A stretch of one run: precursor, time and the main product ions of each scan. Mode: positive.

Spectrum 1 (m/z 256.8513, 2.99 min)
>30%	102.0919; 123.1179; 145.0524; 202.1079
10-30%	227.1335
<10%	97.1042; 99.0481; 103.0955; 107.0874; 109.0669; 110.0994; 112.0887; 119.0377; 121.1035; 124.1187; 126.0474; 127.0396; 128.1098; 135.1195; 139.0846; 144.0625; 151.0596; 159.0522; 162.0742; 170.1340; 173.1012; 184.1704; 185.1870; 186.0981; 195.0798; 203.1145; 214.1195; 221.0697; 235.9596; 240.2305; 245.1537

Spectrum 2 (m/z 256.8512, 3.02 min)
>30%	102.0930; 123.1166; 202.1087
10-30%	145.0496; 169.0999
<10%	97.1031; 99.0458; 101.0122; 103.0811; 116.1068; 120.0612; 124.1219; 128.1060; 129.1094; 144.0632; 145.0173; 145.0723; 146.0545; 162.0735; 169.0751; 184.1685; 185.2133; 186.1863; 189.0347; 196.0697; 203.0998; 228.1220; 245.1525; 247.0867; 255.1027

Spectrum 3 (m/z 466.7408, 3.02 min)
>30%	213.1243; 248.1146; 261.1346; 279.1438; 376.1969
10-30%	116.0690; 138.0673; 166.0635; 220.1041; 234.1151; 252.1543; 293.1717; 377.1950; 413.1613; 414.1668
<10%	130.0467; 143.1118; 156.0464; 157.0669; 195.1084; 214.1340; 233.1445; 243.0521; 259.1171; 262.1309; 263.1439; 265.0546; 269.0244; 273.0715; 280.1621; 287.1840; 350.2217; 365.2117; 388.1669; 442.2139; 464.2647

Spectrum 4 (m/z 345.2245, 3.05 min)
>30%	345.2222
<10%	98.1028; 101.0248; 110.0724; 116.0738; 121.1036; 127.0766; 133.0640; 145.0476; 155.0726; 158.1166; 170.0674; 172.0865; 173.0768; 178.0472; 185.0828; 185.1626; 190.1375; 195.1131; 202.1037; 202.1779; 203.1156; 204.0420; 217.0607; 221.1088; 233.0983; 244.1201; 249.9636; 258.1322; 277.1439; 285.1895; 292.9813; 295.1720; 305.1382; 327.1806; 343.1692

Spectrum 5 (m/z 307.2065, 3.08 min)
>30%	116.1078; 123.1164; 202.1070; 216.1236
10-30%	145.0510; 159.0645; 203.1100
<10%	95.0889; 96.0963; 99.0461; 101.0270; 102.0933; 103.0918; 115.0405; 117.1090; 124.1224; 142.1191; 146.0519; 149.0589; 160.0699; 162.0736; 165.1061; 182.1932; 198.1869; 200.1438; 204.1087; 206.1195; 213.1155; 217.1219; 228.1058; 235.0998; 242.1376; 244.1137; 254.1095; 271.1527; 284.1918

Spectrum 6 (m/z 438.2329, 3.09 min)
>30%	147.0448; 204.1017
10-30%	133.0500; 202.1101; 275.1739; 277.1487; 292.2042; 357.1847
<10%	102.0937; 105.0703; 119.0491; 129.1414; 132.0664; 133.0735; 134.0522; 142.0531; 144.1104; 148.0443; 178.0509; 186.0884; 201.0423; 203.1223; 205.1055; 208.0667; 213.1234; 221.1281; 222.0826; 245.1534; 259.1368; 274.1934; 276.1456; 278.1367; 293.2012; 305.1867; 337.2120; 438.2302

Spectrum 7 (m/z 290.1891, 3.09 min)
>30%	202.1071
10-30%	102.0933; 123.1170; 145.0502
<10%	101.0262; 103.0925; 112.0651; 120.0792; 124.1230; 128.1093; 134.0317; 146.0530; 146.1135; 158.0995; 161.1287; 162.0746; 163.0681; 182.0511; 184.0934; 185.1445; 187.0641; 203.0596; 203.1134; 204.1200; 216.1269; 227.1417; 228.1229; 241.0238; 242.1318; 245.1473; 284.1875; 285.1890

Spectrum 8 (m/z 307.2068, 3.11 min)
>30%	116.1078; 123.1194; 202.1083; 216.1240
10-30%	145.0519; 159.0659; 203.1113
<10%	95.0880; 102.0909; 115.0372; 116.9822; 117.1124; 121.1026; 122.1073; 124.1208; 142.1213; 161.0680; 176.0900; 183.0892; 185.0966; 198.1294; 200.1512; 201.1279; 202.0737; 205.0948; 217.1260; 227.1195; 228.1239; 242.1016; 242.1395; 245.0112; 256.0705; 259.0883; 273.1667; 285.0610; 302.1922

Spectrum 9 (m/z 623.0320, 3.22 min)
>30%	477.9896; 540.0065; 558.0179; 623.0322
10-30%	331.9546; 393.9699; 413.9761; 415.9727; 455.9867; 475.9937; 541.0078
<10%	125.9927; 269.9376; 287.9482; 289.9435; 290.9275; 291.9378; 309.9516; 311.9462; 329.9577; 333.9501; 351.9598; 353.9554; 373.9629; 391.9728; 395.9677; 457.9843; 478.9877; 559.0203

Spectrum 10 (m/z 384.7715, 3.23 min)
>30%	192.0660
10-30%	102.0935; 193.0660; 202.1097
<10%	110.0886; 111.1176; 123.1116; 159.0633; 162.0835; 163.0475; 172.0992; 173.0188; 173.1261; 181.1365; 184.1659; 188.0930; 194.0724; 213.0922; 213.1292; 214.1072; 220.0637; 223.0761; 228.1223; 233.0547; 233.1087; 237.1218; 284.1859; 290.2752; 291.0802; 302.1977; 305.0571; 324.2257; 325.1661; 325.2229; 331.2184; 350.2238

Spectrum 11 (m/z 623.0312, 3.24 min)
>30%	477.9886; 540.0059; 623.0327
10-30%	393.9706; 413.9751; 415.9727; 455.9867; 475.9932; 541.0102; 558.0172
<10%	269.9380; 287.9478; 289.9438; 290.9266; 331.9539; 351.9607; 353.9556; 395.9665; 457.9806; 478.9874

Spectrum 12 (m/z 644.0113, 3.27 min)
>30%	602.0231; 641.3032; 644.0092
10-30%	310.1715; 435.9911; 455.9838; 518.0159; 520.0097; 562.0022; 582.0289; 583.3180; 603.0237; 642.2922
<10%	122.9939; 137.1343; 180.1019; 183.1754; 185.0508; 213.1145; 236.1054; 241.1100; 246.9392; 263.1404; 302.1343; 374.1499; 375.9527; 383.8797; 393.9667; 394.9740; 448.8661; 513.9418; 521.9730; 539.9827; 601.8682; 640.4789; 641.4984

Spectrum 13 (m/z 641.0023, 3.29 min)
>30%	602.0215
10-30%	310.1808; 603.0238
<10%	153.1515; 158.9853; 187.1413; 213.0980; 232.1345; 259.0965; 268.1248; 279.1738; 300.1002; 321.1313; 331.2295; 367.1830; 403.1639; 413.1120; 415.9928; 455.9778; 467.2313; 474.0162; 511.1876; 518.0166; 519.0071; 538.0158; 540.0327; 552.1498; 566.7750; 581.3923; 582.0150; 604.1655; 637.9507; 638.2732; 638.3082; 639.3726; 640.9991

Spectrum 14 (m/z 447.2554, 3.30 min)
>30%	429.2436; 447.2591
10-30%	231.0872
<10%	102.0966; 112.9940; 116.0683; 120.0793; 145.0503; 162.0584; 178.0629; 178.9994; 181.0573; 186.1280; 188.0607; 191.0178; 195.0110; 200.0512; 201.1340; 202.1237; 217.0974; 229.0728; 231.0462; 232.0894; 238.0791; 262.1375; 275.1181; 314.0816; 364.1647; 372.0844; 376.8908; 380.1853; 389.2526; 412.2423; 413.2284; 430.2549; 445.2406

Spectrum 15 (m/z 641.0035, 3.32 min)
>30%	602.0223
10-30%	603.0421; 641.0105
<10%	115.0875; 132.0702; 139.0280; 186.9652; 191.0534; 211.1427; 213.1179; 227.1434; 243.0855; 248.9812; 298.1977; 314.0926; 380.0918; 424.2982; 455.9818; 463.0285; 491.2545; 499.0820; 518.0076; 531.5214; 540.0009; 564.0858; 582.0266; 601.9384; 622.0248; 639.2863; 639.3466

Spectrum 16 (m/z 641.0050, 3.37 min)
>30%	602.0236; 639.2758
10-30%	518.0076; 603.0237; 640.9976
<10%	114.0532; 144.0672; 162.0633; 223.0636; 269.1279; 280.1238; 281.1015; 285.2009; 295.1349; 354.0285; 362.2025; 373.9763; 415.1086; 444.6700; 450.9884; 472.1318; 487.1472; 524.2657; 540.0042; 541.0388; 542.0581; 582.0184; 582.3734; 617.9785; 622.0139; 622.1596; 623.2993; 639.1891

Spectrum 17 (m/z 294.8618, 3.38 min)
>30%	202.1080; 216.1226
10-30%	102.0934; 120.0822; 123.1187; 145.0506; 159.0662; 180.1014; 245.1510
<10%	103.0973; 115.0414; 121.0877; 130.0671; 138.0933; 139.0943; 162.0786; 163.0765; 164.0795; 171.0659; 181.1058; 184.0937; 184.1707; 185.1028; 194.0603; 197.0608; 203.1098; 206.1426; 217.1299; 227.1393; 228.1206; 236.0559; 237.0565; 242.1387; 284.1839; 293.1284; 293.1829

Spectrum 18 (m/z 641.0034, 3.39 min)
>30%	602.0276
10-30%	603.0220; 640.9990
<10%	127.1181; 166.1734; 179.0494; 184.1523; 197.0847; 202.1184; 204.0593; 215.1429; 216.0869; 217.1286; 236.0600; 246.1516; 262.1319; 277.1033; 278.9176; 362.1304; 364.0471; 407.2122; 411.1933; 432.2191; 455.9837; 462.2348; 481.0948; 518.0125; 522.0073; 540.0024; 562.0142; 567.6114; 573.2675; 582.0238; 583.0283; 622.0572; 639.3087

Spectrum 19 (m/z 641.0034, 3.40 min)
>30%	602.0264
10-30%	539.9992; 582.0126; 603.0414; 641.0095
<10%	169.9492; 189.0947; 201.1250; 213.1313; 215.1162; 228.1789; 234.0105; 237.1435; 240.0976; 279.0956; 293.0928; 307.0460; 364.0375; 371.0639; 372.1411; 374.0296; 378.9910; 455.3119; 478.0043; 478.9165; 491.3852; 511.9469; 519.0116; 519.1293; 556.1135; 562.0049; 619.9642; 622.0255; 631.0334; 639.2479

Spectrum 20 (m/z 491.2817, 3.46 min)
>30%	202.1075; 275.1133; 473.2682; 491.2819
10-30%	167.0993; 185.1506; 216.1223; 239.0957
<10%	102.0878; 121.0916; 130.0632; 136.0764; 146.0764; 149.0397; 174.0529; 179.0242; 181.0455; 184.1677; 185.1089; 210.1148; 217.0940; 227.0211; 255.1325; 271.9281; 276.0856; 298.1209; 300.1056; 319.2010; 340.7911; 357.0955; 370.2019; 373.1222; 379.1531; 455.2632; 471.1867; 474.2632

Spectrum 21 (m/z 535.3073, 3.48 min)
>30%	535.3102
10-30%	185.0983; 319.1365; 373.2671
<10%	112.9910; 126.0532; 130.0637; 134.0629; 135.0131; 155.0777; 171.0231; 176.0853; 178.0511; 195.0434; 203.1086; 213.1219; 226.0842; 234.1037; 235.1093; 247.0905; 267.1038; 274.8882; 276.1267; 279.1468; 281.1091; 313.1348; 323.0673; 328.0877; 371.1904; 373.2259; 402.4854; 408.1104; 443.9109; 499.2848; 517.3051; 518.3001

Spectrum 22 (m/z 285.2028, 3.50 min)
>30%	145.0504; 202.1073; 216.1071; 285.2002
10-30%	123.1183; 184.1336; 228.1211
<10%	95.0904; 99.0440; 102.0933; 122.0439; 124.0910; 124.1273; 127.0379; 130.0637; 133.0167; 147.0435; 159.0678; 162.0808; 170.1051; 172.0986; 179.0406; 179.1524; 191.0558; 196.1541; 202.9314; 203.1098; 207.0527; 211.0852; 212.9181; 217.1077; 223.1424; 227.1446; 238.0982; 245.1487; 255.8954

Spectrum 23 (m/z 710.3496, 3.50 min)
>30%	220.0964; 248.0912; 385.1517
10-30%	213.1286; 249.0913; 386.1559; 498.2409; 499.2431
<10%	162.0598; 183.1546; 216.1183; 221.0986; 248.1912; 251.0971; 257.1106; 298.2003; 310.1627; 326.2070; 338.1651; 357.1811; 364.0096; 378.1565; 387.1485; 396.9507; 452.2224; 468.1222; 470.2407; 492.3014; 500.2416; 520.8905; 537.1865; 539.6199; 595.2919; 596.4296; 622.0397; 710.3438

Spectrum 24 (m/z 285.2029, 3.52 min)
>30%	123.1177; 145.0511; 202.1084; 216.1038; 285.2042
10-30%	184.1347
<10%	102.0947; 110.1011; 115.0720; 119.0342; 120.0786; 121.0861; 126.0554; 127.0333; 128.1095; 138.1301; 140.1460; 143.0966; 145.0206; 146.0566; 156.0803; 158.0317; 165.0175; 169.0983; 170.0979; 181.1180; 184.0917; 185.1358; 196.0961; 203.1118; 209.0806; 217.1130; 228.1207; 237.0835; 245.1452; 268.1292

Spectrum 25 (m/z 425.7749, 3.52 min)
>30%	202.1079
10-30%	123.1173; 184.1338; 185.0959; 203.1104; 284.1803; 285.1879; 286.1422; 295.1092; 324.2166; 331.2196
<10%	102.0910; 125.1119; 164.0813; 166.1627; 177.1216; 183.1184; 187.1056; 199.1104; 218.0445; 223.0165; 227.1378; 261.1290; 266.1229; 281.0714; 284.6930; 298.1899; 311.1872; 313.1989; 332.2175; 336.1896; 338.1399; 344.0172; 402.2145; 406.2919; 423.1969

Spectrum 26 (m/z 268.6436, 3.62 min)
>30%	185.0978; 186.1048
10-30%	127.0340; 170.0753; 187.1056; 202.1073
<10%	95.0882; 102.0917; 117.0686; 119.0876; 121.0707; 123.0443; 125.0199; 126.0241; 128.0358; 134.0725; 135.0782; 137.0935; 138.0997; 139.1199; 144.0955; 145.0484; 145.1006; 146.0503; 146.0787; 149.1065; 153.0062; 159.1206; 169.0719; 170.0150; 185.0660; 193.1186; 203.1103; 230.0966; 231.0811; 239.0593

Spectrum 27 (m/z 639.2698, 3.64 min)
>30%	275.0826; 439.1619; 602.0225
10-30%	213.1237; 257.0676; 276.0844; 542.0131; 582.0119; 603.0380; 637.3403
<10%	125.9891; 183.1411; 205.1566; 208.9992; 211.1429; 239.0572; 257.3231; 258.0784; 279.0578; 298.1024; 330.0782; 371.9810; 393.9730; 406.0168; 411.2136; 413.1911; 429.2305; 437.1527; 440.1753; 456.2122; 460.0358; 474.1880; 491.2453; 562.0043; 604.0417; 617.9583

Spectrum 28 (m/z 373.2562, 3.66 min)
>30%	373.2546
<10%	110.0704; 115.0903; 120.0609; 127.0733; 131.0947; 145.0464; 165.0082; 166.0510; 173.0802; 188.0719; 203.1074; 204.9685; 215.1128; 216.0804; 236.1039; 238.0619; 238.9070; 247.9299; 252.9292; 258.0155; 259.0727; 271.1264; 271.9339; 286.1578; 289.1255; 289.9481; 293.9705; 299.9911; 310.9943; 339.1943; 355.9546

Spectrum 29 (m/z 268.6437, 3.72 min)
>30%	127.0332; 185.0985; 186.1046
10-30%	187.1052; 205.1254
<10%	105.0726; 106.0778; 107.0525; 109.1007; 117.0797; 119.0854; 121.0279; 123.0473; 123.1195; 126.0275; 128.0418; 135.0499; 136.0537; 137.0948; 145.0711; 151.1101; 165.0921; 165.1362; 167.0263; 170.0646; 173.0621; 177.0896; 188.1078; 193.1210; 202.1059; 206.1276; 209.0781; 229.0856; 230.1016; 231.1039; 249.1070

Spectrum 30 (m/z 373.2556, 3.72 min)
>30%	373.2566
<10%	107.0863; 116.1067; 123.1154; 125.0722; 129.0319; 143.0983; 145.0512; 149.1384; 150.0904; 166.0482; 167.9960; 173.0738; 202.1073; 210.0670; 229.9942; 246.9197; 247.9360; 267.9413; 274.9453; 276.9840; 282.0558; 285.9490; 290.9889; 300.9795; 313.9403; 331.9507

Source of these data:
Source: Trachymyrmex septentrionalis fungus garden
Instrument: maXis
Extract: dichloromethane:methanol 2:1
Material: fungus garden
Method: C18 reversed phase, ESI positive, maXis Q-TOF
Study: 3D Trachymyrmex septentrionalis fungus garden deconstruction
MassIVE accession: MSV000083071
